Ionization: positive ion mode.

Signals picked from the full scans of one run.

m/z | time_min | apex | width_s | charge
615.354 | 4.07 | 1.3e4 | 2 | -
520.990 | 4.07 | 5.2e4 | 3 | -
521.822 | 4.07 | 5.2e4 | 2 | -
622.981 | 4.07 | 5.2e4 | 2 | -
773.717 | 4.07 | 5.1e4 | 2 | -
617.387 | 4.07 | 5.0e4 | 1 | -
528.988 | 4.07 | 4.7e4 | 3 | -
617.976 | 4.07 | 4.7e4 | 2 | -
520.823 | 4.07 | 4.0e4 | 2 | 3
521.653 | 4.07 | 4.0e4 | 2 | 3
623.359 | 4.07 | 3.8e4 | 3 | 1
622.185 | 4.07 | 3.7e4 | 2 | -
518.154 | 4.07 | 3.6e4 | 2 | -
773.466 | 4.07 | 3.5e4 | 2 | -
616.981 | 4.07 | 3.3e4 | 2 | -
520.168 | 4.07 | 3.1e4 | 2 | 3
630.990 | 4.07 | 3.0e4 | 2 | -
623.758 | 4.07 | 2.9e4 | 2 | -
765.193 | 4.07 | 2.6e4 | 2 | -
513.488 | 4.07 | 2.6e4 | 2 | 3
626.562 | 4.07 | 2.5e4 | 1 | -
607.169 | 4.07 | 2.4e4 | 2 | -
518.983 | 4.07 | 2.3e4 | 2 | -
776.196 | 4.07 | 2.2e4 | 2 | -
627.761 | 4.07 | 2.2e4 | 1 | -
521.328 | 4.07 | 2.1e4 | 2 | -
633.782 | 4.07 | 2.0e4 | 3 | -
517.503 | 4.07 | 1.8e4 | 2 | -
515.308 | 4.07 | 1.8e4 | 2 | -
774.950 | 4.07 | 1.7e4 | 1 | -
627.361 | 4.07 | 1.6e4 | 2 | -
774.699 | 4.07 | 1.6e4 | 1 | -
520.006 | 4.07 | 1.5e4 | 1 | -
518.813 | 4.07 | 1.4e4 | 1 | -
619.559 | 4.07 | 1.4e4 | 1 | -
505.976 | 4.07 | 1.3e4 | 2 | -
623.957 | 4.07 | 1.3e4 | 1 | -
784.722 | 4.08 | 4.9e4 | 2 | -
631.784 | 4.08 | 4.8e4 | 2 | -
783.980 | 4.08 | 4.4e4 | 2 | 2
525.491 | 4.08 | 4.3e4 | 2 | -
621.192 | 4.08 | 4.3e4 | 2 | -
527.509 | 4.08 | 4.3e4 | 2 | -
625.789 | 4.08 | 3.9e4 | 2 | -
626.784 | 4.08 | 3.7e4 | 2 | -
522.652 | 4.08 | 3.5e4 | 2 | -
524.667 | 4.08 | 3.2e4 | 2 | 3
606.968 | 4.08 | 3.1e4 | 2 | -
619.381 | 4.08 | 3.1e4 | 2 | -
517.987 | 4.08 | 3.0e4 | 2 | 3
617.589 | 4.08 | 2.8e4 | 1 | -
615.974 | 4.08 | 2.6e4 | 2 | -
610.572 | 4.08 | 2.6e4 | 2 | -
766.974 | 4.08 | 2.6e4 | 2 | -
522.153 | 4.08 | 2.5e4 | 2 | -
520.653 | 4.08 | 2.4e4 | 2 | -
527.336 | 4.08 | 2.3e4 | 2 | 3
776.449 | 4.08 | 2.3e4 | 2 | -
522.814 | 4.08 | 2.3e4 | 2 | -
787.203 | 4.08 | 2.2e4 | 1 | 2
634.366 | 4.08 | 2.1e4 | 2 | -
785.219 | 4.08 | 2.1e4 | 1 | -
777.981 | 4.08 | 2.0e4 | 2 | -
525.149 | 4.08 | 1.9e4 | 2 | -
786.208 | 4.08 | 1.6e4 | 1 | -
624.161 | 4.08 | 1.2e4 | 1 | -
635.785 | 4.08 | 5.4e4 | 2 | -
536.009 | 4.08 | 4.5e4 | 2 | -
629.996 | 4.08 | 4.1e4 | 3 | -
619.180 | 4.08 | 3.7e4 | 2 | -
525.324 | 4.08 | 3.6e4 | 2 | 3
639.795 | 4.08 | 3.6e4 | 1 | -
534.673 | 4.08 | 3.6e4 | 2 | 3
532.009 | 4.08 | 3.5e4 | 2 | -
532.172 | 4.08 | 3.5e4 | 2 | -
529.986 | 4.08 | 3.5e4 | 2 | -
526.318 | 4.08 | 3.0e4 | 2 | 3
536.832 | 4.08 | 2.9e4 | 1 | -
632.563 | 4.08 | 2.8e4 | 2 | -
635.366 | 4.08 | 2.8e4 | 1 | 1
624.780 | 4.08 | 2.8e4 | 2 | -
529.818 | 4.08 | 2.7e4 | 2 | -
787.461 | 4.08 | 2.2e4 | 2 | -
642.972 | 4.08 | 2.1e4 | 1 | -
788.982 | 4.08 | 2.1e4 | 2 | -
644.170 | 4.08 | 2.1e4 | 2 | -
797.216 | 4.08 | 1.7e4 | 2 | -
538.661 | 4.08 | 1.7e4 | 1 | -
640.591 | 4.09 | 5.3e4 | 2 | -
634.998 | 4.09 | 4.9e4 | 2 | -
532.658 | 4.09 | 4.8e4 | 2 | 3
534.841 | 4.09 | 4.5e4 | 2 | -
635.991 | 4.09 | 4.5e4 | 2 | -
795.726 | 4.09 | 4.3e4 | 2 | -
644.796 | 4.09 | 3.9e4 | 2 | -
627.985 | 4.09 | 3.9e4 | 2 | -
533.658 | 4.09 | 3.9e4 | 2 | -
638.800 | 4.09 | 3.7e4 | 3 | -
648.599 | 4.09 | 3.6e4 | 1 | -
537.322 | 4.09 | 3.4e4 | 1 | -
640.969 | 4.09 | 3.3e4 | 2 | -
539.340 | 4.09 | 3.1e4 | 1 | -
795.478 | 4.09 | 3.1e4 | 2 | 2
537.494 | 4.09 | 3.0e4 | 2 | -
641.368 | 4.09 | 2.7e4 | 2 | -
651.975 | 4.09 | 2.6e4 | 2 | -
798.208 | 4.09 | 2.3e4 | 2 | -
641.570 | 4.09 | 2.1e4 | 1 | -
643.806 | 4.09 | 5.4e4 | 2 | -
532.826 | 4.09 | 5.0e4 | 2 | -
542.017 | 4.09 | 5.0e4 | 2 | 2
644.593 | 4.09 | 4.9e4 | 2 | -
815.766 | 4.09 | 4.6e4 | 2 | -
537.153 | 4.09 | 4.3e4 | 3 | 1
539.513 | 4.09 | 4.2e4 | 2 | -
649.979 | 4.09 | 3.9e4 | 2 | -
806.978 | 4.09 | 3.8e4 | 2 | -
636.991 | 4.09 | 3.7e4 | 2 | -
636.788 | 4.09 | 3.6e4 | 2 | -
644.391 | 4.09 | 3.6e4 | 1 | -
657.406 | 4.09 | 3.4e4 | 2 | -
540.994 | 4.09 | 3.3e4 | 2 | -
643.400 | 4.09 | 3.3e4 | 1 | -
644.003 | 4.09 | 2.6e4 | 1 | -
535.332 | 4.09 | 2.6e4 | 2 | -
633.587 | 4.09 | 2.5e4 | 1 | -
645.370 | 4.09 | 2.4e4 | 3 | -
540.810 | 4.09 | 2.3e4 | 1 | -
650.377 | 4.09 | 2.2e4 | 1 | -
652.976 | 4.09 | 2.2e4 | 2 | -
660.583 | 4.09 | 2.1e4 | 1 | -
651.776 | 4.09 | 1.8e4 | 1 | -
546.679 | 4.10 | 5.3e4 | 2 | -
653.400 | 4.10 | 5.3e4 | 2 | -
540.001 | 4.10 | 4.5e4 | 2 | 3
543.339 | 4.10 | 4.4e4 | 2 | -
548.164 | 4.10 | 4.3e4 | 2 | -
647.606 | 4.10 | 4.1e4 | 3 | -
542.669 | 4.10 | 4.1e4 | 2 | -
817.738 | 4.10 | 4.0e4 | 2 | -
653.599 | 4.10 | 4.0e4 | 2 | -
551.666 | 4.10 | 3.8e4 | 2 | -
642.191 | 4.10 | 3.8e4 | 2 | -
656.413 | 4.10 | 3.7e4 | 2 | -
550.838 | 4.10 | 3.5e4 | 2 | -
546.516 | 4.10 | 3.1e4 | 2 | 2
658.583 | 4.10 | 3.1e4 | 2 | -
661.985 | 4.10 | 3.0e4 | 2 | -
645.794 | 4.10 | 2.8e4 | 1 | -
810.999 | 4.10 | 2.4e4 | 2 | 2
820.482 | 4.10 | 2.3e4 | 1 | -
660.784 | 4.10 | 2.3e4 | 1 | -
541.657 | 4.10 | 2.2e4 | 1 | -
661.784 | 4.10 | 1.8e4 | 1 | -
552.315 | 4.10 | 1.7e4 | 1 | -
554.023 | 4.10 | 5.4e4 | 2 | -
827.256 | 4.10 | 5.2e4 | 2 | 2
826.010 | 4.10 | 5.1e4 | 2 | 1
661.415 | 4.10 | 4.8e4 | 2 | -
665.218 | 4.10 | 4.7e4 | 2 | -
559.337 | 4.10 | 4.7e4 | 2 | 3
548.334 | 4.10 | 4.5e4 | 2 | -
551.504 | 4.10 | 4.2e4 | 2 | 3
549.348 | 4.10 | 4.2e4 | 2 | 2
658.783 | 4.10 | 4.2e4 | 1 | -
667.588 | 4.10 | 4.1e4 | 2 | -
662.404 | 4.10 | 3.5e4 | 1 | -
828.744 | 4.10 | 3.3e4 | 2 | -
666.212 | 4.10 | 3.2e4 | 2 | -
658.982 | 4.10 | 3.2e4 | 2 | -
560.677 | 4.10 | 3.2e4 | 2 | 2
828.994 | 4.10 | 3.0e4 | 2 | -
553.169 | 4.10 | 2.9e4 | 2 | -
669.588 | 4.10 | 2.9e4 | 2 | 1
651.198 | 4.10 | 2.8e4 | 2 | -
651.393 | 4.10 | 2.1e4 | 2 | -
660.196 | 4.10 | 2.1e4 | 2 | -
662.201 | 4.11 | 4.9e4 | 2 | -
561.682 | 4.11 | 4.9e4 | 2 | 3
670.221 | 4.11 | 4.8e4 | 2 | -
838.263 | 4.11 | 4.6e4 | 2 | 2
667.387 | 4.11 | 4.2e4 | 2 | 1
671.209 | 4.11 | 4.2e4 | 1 | 1
667.789 | 4.11 | 4.1e4 | 2 | -
674.023 | 4.11 | 3.6e4 | 2 | -
654.600 | 4.11 | 3.5e4 | 2 | -
839.751 | 4.11 | 3.4e4 | 2 | -
568.180 | 4.11 | 2.9e4 | 2 | -
675.018 | 4.11 | 2.8e4 | 1 | -
671.389 | 4.11 | 2.1e4 | 2 | -
556.170 | 4.11 | 1.8e4 | 1 | -
539.828 | 4.11 | 1.6e4 | 2 | -
670.020 | 4.12 | 5.4e4 | 2 | -
563.176 | 4.12 | 5.3e4 | 2 | 2
848.025 | 4.12 | 4.5e4 | 2 | 2
849.270 | 4.12 | 4.3e4 | 2 | 2
565.530 | 4.12 | 4.3e4 | 2 | -
676.393 | 4.12 | 3.9e4 | 2 | 1
671.009 | 4.12 | 3.8e4 | 2 | -
566.507 | 4.12 | 3.8e4 | 2 | -
